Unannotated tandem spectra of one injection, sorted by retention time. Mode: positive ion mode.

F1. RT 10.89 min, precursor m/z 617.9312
25-100%: 133.0854,144.0746,166.0885,177.1117,188.0993,210.1134,221.1363,232.1272,333.1899,377.2148,421.2368,569.3087,613.3386,615.4409

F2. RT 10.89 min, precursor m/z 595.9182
25-100%: 133.0848,144.0753,166.0867,177.1108,188.1001,221.1344,333.1884,569.3115
0-25%: 155.1037,331.1635,375.1978,377.2057,422.2354,513.3939

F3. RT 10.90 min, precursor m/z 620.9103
25-100%: 620.9114
0-25%: 133.0838,144.0757,166.0876,177.1098,210.1134,221.1360,377.2176

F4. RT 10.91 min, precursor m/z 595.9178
25-100%: 133.0866,144.0754,166.0890,177.1109,188.1003,215.1248,221.1352,243.1201,333.1850,377.2081,419.2239,421.2393,471.3221,569.3098

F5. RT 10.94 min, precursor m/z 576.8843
25-100%: 576.8821
0-25%: 133.0858,144.0761,166.0892,177.1112,421.2394,569.3333

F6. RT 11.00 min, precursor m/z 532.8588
25-100%: 532.8549
0-25%: 133.0858,144.0787,177.1119,333.1839,481.2611

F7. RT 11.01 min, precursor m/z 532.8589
25-100%: 532.8566
0-25%: 133.0878,144.0803,177.1127,188.0994,421.2355

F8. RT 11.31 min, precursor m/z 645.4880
25-100%: 645.4888
0-25%: 133.0866

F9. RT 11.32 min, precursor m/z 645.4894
25-100%: 645.4893
0-25%: 645.3874

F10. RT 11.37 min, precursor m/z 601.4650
25-100%: 601.4644

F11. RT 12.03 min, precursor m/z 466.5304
25-100%: 466.5310
0-25%: 242.2806

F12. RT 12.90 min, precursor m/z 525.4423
25-100%: 525.4432
0-25%: 522.5900,523.4265,523.5963

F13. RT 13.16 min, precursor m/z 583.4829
25-100%: 583.4839
0-25%: 581.4655

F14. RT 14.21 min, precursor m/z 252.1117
25-100%: 176.1407,252.1121
0-25%: 131.0703,132.0801,133.0873,134.0957,144.0777,145.0876,146.0954,159.1011,160.1096,177.1455,184.0493,212.0804

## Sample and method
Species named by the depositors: Homo sapiens
Instrument: maXis
Run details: health: asthma; material: child mattress dust
Data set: Mattress Dust
Keywords: asthma
